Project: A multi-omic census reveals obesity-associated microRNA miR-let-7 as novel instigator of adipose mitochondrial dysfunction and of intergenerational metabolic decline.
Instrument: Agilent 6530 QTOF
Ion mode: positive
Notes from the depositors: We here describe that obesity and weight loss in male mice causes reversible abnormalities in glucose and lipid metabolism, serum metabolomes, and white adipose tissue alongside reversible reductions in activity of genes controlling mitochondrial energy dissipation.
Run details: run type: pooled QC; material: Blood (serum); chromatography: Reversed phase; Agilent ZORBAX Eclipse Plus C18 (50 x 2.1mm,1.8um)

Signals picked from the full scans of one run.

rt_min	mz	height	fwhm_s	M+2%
3.15	182.985	7.7e3	108	-
3.28	247.129	1.7e4	4	-
3.30	144.065	4.8e3	4	-
3.34	143.037	7.9e3	113	-
3.35	922.010	5.4e4	132	-
3.35	209.092	9.5e3	4	-
3.35	320.097	4.3e3	3	-
3.40	279.101	1.2e4	3	9
3.42	233.100	5.7e3	5	-
3.47	923.012	1.1e4	153	-
3.48	166.087	1.5e6	3	1
3.48	120.081	3.1e5	3	-
3.48	77.039	8.5e3	3	-
3.49	121.080	4.6e4	1	-
3.49	103.054	2.2e4	3	-
3.49	131.049	1.3e4	3	-
3.49	149.060	9.4e3	3	-
3.49	107.049	8.3e3	3	-
3.49	188.068	4.3e3	3	-
3.51	121.051	1.4e5	63	-
3.57	146.081	3.1e4	3	2
3.57	406.712	1.3e5	2	-
3.57	319.116	6.9e4	2	2
3.57	341.097	4.4e4	2	-
3.57	812.414	3.7e4	2	12
3.57	363.080	2.2e4	2	3
3.57	76.040	1.3e4	3	-
3.57	834.396	7.3e3	2	-
3.57	397.706	5.4e3	2	-
3.57	379.053	4.5e3	2	-
3.58	127.050	1.4e4	2	-
3.58	328.139	6.1e3	8	-
3.58	357.069	5.9e3	2	-
3.61	318.152	4.4e3	2	-
3.61	296.171	7.1e3	2	-
3.62	309.034	4.5e3	3	-
3.62	308.033	6.3e4	2	2
3.62	330.015	1.4e4	2	-
3.62	198.074	5.2e3	3	-
3.66	158.003	8.8e3	115	-
3.66	140.068	4.8e3	11	-
3.66	231.085	1.2e4	2	-
3.66	290.160	7.4e3	2	-
3.66	387.710	6.4e3	2	-
3.67	312.201	6.3e3	2	-
3.68	178.123	5.1e3	11	-
3.69	311.124	2.2e4	2	3
3.71	201.074	5.1e3	2	-
3.74	302.121	1.7e4	1	-
3.75	191.082	5.3e3	2	-
3.75	384.115	1.4e4	2	-
3.77	217.105	3.9e5	2	2
3.77	195.123	2.8e5	2	1
3.77	212.149	3.1e4	2	-
3.77	233.079	1.5e4	3	8
3.77	133.086	4.6e3	2	-
3.78	220.119	3.9e4	2	-
3.78	242.100	6.4e3	3	-
3.79	231.085	1.1e5	2	-
3.79	209.103	6.9e4	2	2
3.79	226.129	1.6e4	2	-
3.79	461.161	8.4e3	2	-
3.79	247.059	4.8e3	2	-
3.79	713.219	4.3e3	1	-
3.79	483.143	8.3e3	2	-
3.80	363.142	6.8e4	2	-
3.80	253.066	1.4e4	2	-
3.80	385.124	2.7e4	2	7
3.80	407.107	6.7e3	2	-
3.82	520.275	1.1e5	2	-
3.82	1039.541	9.5e3	2	22
3.82	531.266	6.7e3	2	-
3.83	232.154	6.7e4	2	2
3.83	377.122	4.9e3	2	-
3.84	248.096	6.7e3	1	-
3.85	279.134	4.7e3	3	-
3.89	232.155	2.4e5	2	2
3.91	89.507	6.5e3	31	-
3.92	100.076	8.0e4	11	-
3.92	521.224	8.3e3	2	-
3.93	407.168	7.2e4	2	4
3.93	429.150	3.6e4	2	5
3.93	140.068	5.2e3	4	-
3.93	451.133	5.7e3	2	-
3.94	346.148	1.4e4	3	-
3.95	275.111	1.0e4	2	-
3.95	288.192	6.1e3	2	-
3.95	367.150	2.1e4	3	-
3.95	187.088	1.3e4	2	-
3.95	618.309	8.1e3	2	-
3.98	261.132	4.0e5	2	2
3.98	239.150	3.2e5	2	2
3.98	256.176	1.5e5	2	2
3.98	277.105	2.6e4	2	8
3.99	245.100	6.1e3	2	-
4.01	275.111	2.1e5	2	-
4.01	253.129	6.2e4	2	-
4.01	270.155	5.4e4	2	3
4.01	549.213	9.4e3	1	-
4.01	297.092	8.2e3	2	-
4.01	527.593	5.6e3	2	-
4.01	291.084	2.5e4	2	7
4.02	457.218	1.6e4	2	7
4.02	118.068	1.1e4	1	-
4.02	495.160	7.1e3	2	-
4.02	653.634	5.4e3	2	-
4.02	667.196	5.3e3	1	21
4.02	790.882	4.4e3	2	-
4.03	205.098	1.7e6	2	1
4.03	188.072	6.2e5	2	1
4.03	451.195	4.5e4	2	5
4.03	409.188	4.1e4	2	5
4.03	146.060	2.9e4	2	-
4.03	159.092	2.3e4	2	-
4.03	132.082	1.8e4	2	-
4.03	144.080	1.7e4	2	-
4.03	227.080	1.3e4	2	-
4.03	143.073	1.2e4	2	-
4.03	130.065	1.0e4	2	-
4.03	489.150	9.7e3	2	-
4.03	979.947	7.2e3	2	-
4.03	170.060	5.9e3	2	-
4.03	142.064	5.6e3	2	-
4.03	117.060	5.0e3	2	-
4.03	473.176	7.2e4	2	-
4.04	925.880	8.2e3	2	-
4.04	599.617	2.2e5	2	-
4.04	898.920	2.2e5	2	-
4.05	909.910	1.3e4	2	-
4.05	289.090	6.9e3	2	-
4.05	617.591	4.8e3	2	-
4.06	457.758	8.2e3	2	-
4.06	914.504	5.7e3	2	-
4.06	487.155	4.4e3	3	-
4.07	465.175	4.4e3	2	-
4.07	261.144	7.3e4	2	-
4.07	565.933	1.2e4	2	-
4.07	848.393	6.3e3	2	-
4.07	390.174	4.5e3	2	-
4.10	849.345	2.7e4	2	-
4.10	889.322	1.8e4	2	-
4.10	900.316	9.6e3	2	15
4.10	367.150	1.4e4	2	-
4.11	495.221	4.4e4	2	4
4.11	517.202	3.6e4	2	-
4.12	300.203	2.5e5	2	2
4.12	305.158	2.1e5	2	2
4.12	283.176	1.2e5	2	2
4.12	321.132	1.7e4	2	10
4.12	318.170	1.4e4	2	-
4.12	476.749	8.8e3	2	-
4.15	319.137	1.7e5	2	-
4.15	314.182	1.2e5	2	3
4.15	297.155	4.1e4	2	-
4.15	335.110	1.5e4	2	-
4.15	341.119	1.5e4	2	-
4.16	407.160	5.2e3	2	-
4.16	284.173	4.6e3	2	-
4.16	289.126	9.1e3	2	-
4.18	231.120	8.4e3	2	-
4.19	539.247	4.0e4	2	7
4.19	561.228	3.7e4	2	7
4.19	556.273	1.7e4	2	6
4.19	209.139	6.7e3	2	-
4.19	89.508	5.2e3	12	-
4.19	158.083	4.4e3	2	-
4.19	295.129	2.4e4	2	-
4.21	275.146	5.7e3	2	-
4.21	253.164	4.8e3	2	-
4.21	210.113	1.3e4	2	-
4.21	232.095	1.1e4	2	-
4.22	344.229	2.3e5	2	3
4.22	349.184	9.0e4	2	3
4.22	327.202	4.0e4	2	-
4.22	365.157	1.2e4	2	11
4.22	901.896	8.8e3	2	-
4.22	192.069	5.0e3	2	-
4.22	318.200	1.9e4	2	-
4.22	712.832	6.4e3	2	-
4.23	246.170	1.2e4	2	-
4.23	831.861	1.9e4	2	-
4.23	547.582	1.2e4	2	-
4.23	565.557	4.3e3	3	-
4.24	820.871	2.5e5	2	-
4.25	476.272	2.0e4	2	-
4.25	811.275	5.5e3	2	-
4.25	771.295	4.7e4	3	-
4.25	605.255	2.3e4	2	7
4.25	583.273	1.5e4	2	8
4.25	600.299	1.3e4	2	9
4.25	729.369	1.0e4	2	-
4.25	782.286	7.1e3	3	-
4.25	634.341	5.4e3	2	-
4.25	584.275	4.3e3	3	-
4.26	838.231	7.7e3	3	-
4.26	830.247	4.5e3	3	-
4.26	358.208	1.0e5	2	2
4.26	363.164	8.8e4	2	4
4.26	341.181	1.5e4	2	4
4.26	379.137	9.9e3	2	-
4.26	823.256	4.8e3	3	-
4.27	160.098	7.2e3	2	-
4.27	246.170	1.7e4	2	-
4.27	328.199	6.3e3	2	-
4.27	333.152	5.6e3	2	-
4.28	770.346	1.1e4	2	-
4.28	317.121	7.1e3	2	-
4.28	130.159	1.8e4	7	-
4.28	577.765	1.2e4	2	-
4.28	276.127	1.1e4	2	8
4.29	217.098	2.2e4	2	-
4.29	594.818	4.8e3	2	-
4.29	595.071	4.7e3	2	-
4.31	388.255	1.2e5	2	3
4.31	393.210	3.6e4	2	-
4.31	649.281	1.4e4	2	11
4.31	644.325	1.3e4	2	11
4.31	627.299	1.3e4	2	-
4.31	371.228	1.1e4	2	-
4.31	409.183	5.9e3	2	-
4.32	275.147	9.3e3	2	-
4.33	270.191	1.2e4	2	-
4.33	253.165	5.9e3	2	-
4.33	334.142	6.4e3	3	-
4.33	141.959	6.0e3	32	-
4.33	453.234	4.3e3	2	-
4.35	402.234	8.2e4	2	3
4.35	407.189	4.0e4	2	5
4.35	423.163	6.4e3	2	-
4.35	385.207	5.9e3	2	-
4.35	260.090	2.5e4	3	-
4.35	220.097	1.7e4	2	-
4.35	497.190	9.7e3	2	5
4.35	429.172	8.4e3	2	-
4.36	688.352	7.5e3	2	-
4.36	347.158	6.7e3	2	-
4.36	671.325	5.8e3	2	13
4.36	693.305	5.1e3	2	-
4.36	336.167	4.9e3	2	-
4.37	372.222	8.4e3	2	-
4.37	860.434	4.6e3	2	13
4.38	432.281	6.1e4	2	4
4.38	166.086	9.9e3	2	-
4.38	330.015	7.6e3	2	-
4.38	437.236	1.7e4	2	6
4.38	308.033	1.5e4	2	-
4.38	160.096	8.3e3	2	-
4.39	361.147	6.1e3	2	-
4.39	356.192	5.3e3	2	-
4.40	122.060	4.3e4	2	-
4.40	160.132	1.4e4	2	-
4.41	366.694	6.1e3	2	-
4.41	369.172	6.0e3	2	-
4.42	802.904	1.7e4	2	-
4.42	446.260	4.1e4	2	4
4.42	451.215	1.7e4	2	7
4.43	275.101	6.8e3	3	-
4.43	289.163	4.3e3	3	-
4.43	314.218	7.0e3	2	-
4.43	149.024	6.3e3	2	-
4.44	476.306	2.9e4	2	6
4.44	481.260	8.6e3	2	-
4.44	416.249	5.9e3	2	-
4.45	477.308	6.8e3	3	-
4.46	388.707	5.0e3	2	-
4.46	391.183	4.9e3	2	-
4.46	215.126	4.4e4	4	3
4.46	193.143	1.8e4	4	-
4.48	400.219	5.2e3	2	-
4.48	495.241	8.1e3	2	-
4.48	883.285	4.5e3	3	-
4.49	490.285	2.0e4	2	5
4.49	223.153	5.2e3	2	-
4.49	180.066	2.1e4	2	-
4.49	105.034	8.9e3	2	-
4.49	410.719	4.5e3	2	-
4.50	520.333	1.5e4	2	-
4.50	525.287	5.3e3	2	-
4.50	279.170	5.1e3	2	-
4.53	298.164	5.1e3	2	-
4.54	534.312	8.5e3	2	7
4.55	564.358	9.8e3	2	8
4.55	977.493	7.2e3	3	-
4.56	977.246	6.5e3	3	-
4.57	754.523	1.0e4	3	-
4.57	905.428	8.9e3	3	-
4.57	905.229	8.8e3	3	-
4.57	905.827	4.4e3	3	-
4.58	210.110	2.3e4	2	-
4.58	170.117	8.8e3	2	-
4.58	754.358	8.6e3	3	-
4.58	905.626	7.2e3	3	-
4.58	188.128	7.0e3	2	-
4.58	905.030	6.6e3	3	-
4.59	271.117	5.3e3	2	-
4.59	578.338	4.5e3	2	-
4.60	608.384	7.2e3	2	-
4.61	263.069	7.2e4	2	-
4.61	525.129	7.1e3	2	-
4.62	285.051	1.6e4	2	-
4.66	941.458	5.0e3	2	-
4.66	260.186	4.0e4	2	-
4.66	427.197	8.6e3	2	-
4.68	194.082	1.9e4	2	-
4.70	174.113	1.1e4	2	-
4.71	226.145	1.0e4	2	-
4.71	266.137	6.3e3	2	-
4.71	474.288	4.3e3	2	-
4.73	312.142	1.5e4	2	-
4.73	290.161	5.1e3	2	-
4.76	296.150	4.5e3	2	-
4.79	361.016	7.6e3	3	8
4.80	307.096	4.4e5	2	2
4.80	613.183	1.6e5	2	6
4.80	329.077	1.4e5	2	2
4.80	635.164	8.7e4	2	8
4.80	345.049	1.5e4	3	6
4.80	651.132	1.2e4	2	-
4.80	667.102	9.4e3	2	-
4.80	973.190	8.2e3	2	-
4.80	181.012	4.7e3	3	-
4.80	77.039	4.4e3	3	-
4.80	657.146	3.7e4	2	7
4.80	304.192	2.2e4	2	-
4.80	673.119	6.2e3	2	18
4.81	361.014	7.2e3	3	9
4.81	296.151	4.8e3	2	-
4.82	811.404	1.7e4	2	20
4.82	833.384	6.5e3	2	-
4.83	933.462	1.6e5	2	-
4.83	622.644	4.7e4	2	-
4.83	944.452	4.0e4	2	-
4.83	952.437	5.1e3	2	-
4.83	955.442	5.0e3	2	-
4.86	983.488	7.5e3	3	-
4.87	285.131	4.8e3	2	-
4.87	983.608	4.3e3	1	-
4.88	376.138	6.8e3	2	-
4.89	980.904	7.2e3	2	-
4.90	981.191	8.0e3	2	-
4.90	980.759	6.6e3	2	-
4.90	981.321	5.7e3	2	-
4.92	351.119	7.9e4	2	3
4.93	701.229	7.7e3	2	-
4.94	373.101	2.6e4	4	3
5.01	439.112	4.5e3	3	-
5.01	433.103	1.8e4	3	12
5.01	833.250	1.8e4	3	13
5.02	395.148	3.7e5	3	3
5.02	417.130	2.4e5	3	3
5.02	789.287	2.0e4	2	10
5.02	811.265	4.4e3	2	-
5.02	845.386	7.9e3	2	19
5.09	439.174	4.4e5	2	4
5.09	461.156	2.5e5	3	4
5.09	477.128	2.2e4	3	10
5.09	921.301	1.4e4	2	14
5.10	308.149	6.8e3	2	-
5.10	483.138	6.4e3	3	-
5.16	483.199	3.0e5	3	4
5.16	505.181	1.8e5	3	4
5.16	521.154	1.8e4	3	14
5.16	1009.353	5.1e3	2	-
5.20	527.226	3.5e5	2	5
5.20	549.208	1.8e5	3	5
5.20	544.252	3.6e4	2	6
5.20	565.180	2.0e4	2	13
5.24	571.253	2.0e5	2	6
5.24	609.207	1.4e4	3	14
5.24	593.234	1.2e5	3	6
5.24	588.279	8.5e4	2	6
5.24	615.216	2.5e4	2	-
5.28	632.306	7.9e4	2	7
5.28	615.278	7.6e4	2	7
5.28	637.261	7.3e4	2	8
5.28	207.159	2.4e4	2	-
5.28	224.186	1.1e4	2	-
5.28	653.234	8.2e3	2	17
5.28	660.248	4.4e3	1	-
5.28	229.141	8.6e3	2	-
5.31	676.331	5.1e4	2	8
5.31	681.287	4.2e4	2	8
5.31	659.302	3.1e4	2	9
5.31	697.260	4.9e3	3	19
5.33	703.328	1.5e4	2	10
5.34	720.357	2.7e4	2	9
5.34	725.312	2.0e4	2	9
5.36	764.383	9.6e3	2	10
5.36	769.339	5.8e3	2	-
5.36	747.354	5.0e3	2	-
5.37	183.102	5.2e3	2	-
5.42	121.051	2.1e4	16	-
5.44	244.154	1.4e5	2	2
5.44	227.128	1.3e5	2	-
5.44	249.110	9.1e4	2	-
5.44	121.056	2.3e4	2	-
5.44	265.083	1.1e4	2	-
5.44	165.090	8.0e3	2	-
5.48	191.070	3.7e4	2	-
5.48	209.082	2.0e4	2	-
